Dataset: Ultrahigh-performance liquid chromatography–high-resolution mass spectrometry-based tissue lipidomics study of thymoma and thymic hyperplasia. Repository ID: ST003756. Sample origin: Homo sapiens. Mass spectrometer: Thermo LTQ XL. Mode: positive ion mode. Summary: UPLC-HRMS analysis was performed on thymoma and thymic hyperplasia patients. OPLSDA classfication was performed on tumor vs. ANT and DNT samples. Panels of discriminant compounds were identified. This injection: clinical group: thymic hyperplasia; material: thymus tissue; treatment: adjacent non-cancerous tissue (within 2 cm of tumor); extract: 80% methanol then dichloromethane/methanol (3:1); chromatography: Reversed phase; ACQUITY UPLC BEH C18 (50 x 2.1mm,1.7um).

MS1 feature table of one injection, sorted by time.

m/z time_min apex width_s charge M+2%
198.121 8.52 6.2e4 3 - -
786.670 8.52 4.6e4 15 1 -
786.546 8.52 4.6e4 14 - -
786.512 8.52 2.9e4 9 - -
810.477 8.52 2.1e4 5 - -
734.685 8.52 1.6e4 18 - -
906.606 8.54 9.3e4 16 - -
746.570 8.54 7.2e4 15 1 -
862.629 8.54 5.5e4 25 1 -
609.527 8.54 3.8e4 15 - -
705.591 8.54 3.1e4 31 1 -
812.652 8.54 1.7e4 4 - -
811.522 8.54 1.6e4 11 - -
802.569 8.54 1.5e4 11 - -
764.557 8.55 4.2e4 11 - -
761.669 8.55 2.6e4 26 - -
819.606 8.55 2.1e4 14 - -
759.626 8.55 1.6e4 35 - -
731.588 8.55 1.3e4 12 - -
767.542 8.55 1.2e4 4 - -
1143.923 8.55 1.2e4 12 - -
813.544 8.56 5.8e4 23 - -
734.657 8.56 2.7e4 7 - -
799.543 8.56 1.5e4 18 - -
734.474 8.58 2.2e4 13 - -
520.509 8.58 2.0e4 17 - -
734.449 8.58 1.6e4 11 - -
782.605 8.59 7.7e4 11 1 -
907.609 8.59 5.3e4 17 - -
818.603 8.59 4.8e4 11 - -
734.499 8.59 4.6e4 14 - -
762.526 8.59 3.1e4 10 - -
765.560 8.59 2.4e4 13 - -
734.462 8.59 1.9e4 16 - -
732.589 8.59 1.8e4 7 - -
734.697 8.59 1.6e4 13 - -
734.708 8.59 1.3e4 9 - -
802.574 8.59 1.2e4 5 - -
635.543 8.61 7.7e4 21 - -
734.512 8.61 5.2e4 12 1 -
734.675 8.61 1.9e4 12 - -
392.287 8.61 1.6e4 17 - -
796.603 8.61 1.6e4 5 - -
760.276 8.61 1.4e4 6 - -
183.896 8.61 1.3e4 12 - -
864.637 8.61 1.2e4 5 - -
760.541 8.62 7.8e4 20 - -
734.667 8.62 2.9e4 8 - -
734.486 8.62 2.8e4 9 - -
761.494 8.62 2.3e4 18 - -
772.524 8.62 2.0e4 11 - -
734.716 8.62 1.4e4 5 - -
198.035 8.62 1.2e4 6 - -
734.645 8.64 3.6e4 9 - -
756.553 8.64 3.5e4 15 1 -
799.968 8.64 2.4e4 4 - -
735.508 8.64 2.2e4 16 - -
749.533 8.64 1.6e4 11 - -
116.143 8.64 1.6e4 17 - -
808.620 8.64 1.2e4 8 - -
734.526 8.65 4.4e4 14 - -
582.592 8.65 3.0e4 11 1 -
760.743 8.65 1.8e4 5 - -
760.792 8.65 1.8e4 12 - -
274.274 8.65 1.3e4 13 - -
780.635 8.65 1.2e4 6 - -
734.608 8.67 7.9e4 7 1 -
735.545 8.67 4.8e4 15 - -
790.547 8.67 2.2e4 29 - -
184.170 8.67 1.3e4 18 - -
771.573 8.67 1.1e4 7 - -
813.636 8.68 4.6e4 25 - -
761.470 8.68 1.4e4 7 - -
700.499 8.68 1.4e4 4 - -
887.564 8.68 1.1e4 13 - -
760.892 8.70 1.6e4 9 - -
786.526 8.71 8.7e4 9 - -
787.539 8.71 3.9e4 4 - -
815.623 8.71 3.8e4 8 - -
786.813 8.71 3.2e4 14 - -
786.247 8.71 2.3e4 13 - -
241.573 8.71 1.5e4 21 - -
198.200 8.71 1.4e4 7 - -
786.402 8.74 2.7e4 17 3 -
787.465 8.74 2.4e4 15 3 -
812.589 8.74 2.3e4 5 - -
786.226 8.74 1.8e4 7 - -
783.646 8.74 1.6e4 8 - -
761.708 8.74 1.4e4 11 - -
854.573 8.74 1.4e4 17 - -
198.119 8.75 6.2e4 6 - -
760.486 8.75 4.2e4 19 1 -
786.359 8.75 3.7e4 16 2 -
787.718 8.75 3.4e4 17 - -
199.991 8.75 3.4e4 4 - -
786.844 8.75 3.4e4 13 - -
786.375 8.75 3.1e4 12 2 -
429.462 8.75 3.0e4 22 - -
786.854 8.75 2.5e4 6 - -
193.360 8.75 2.2e4 17 - -
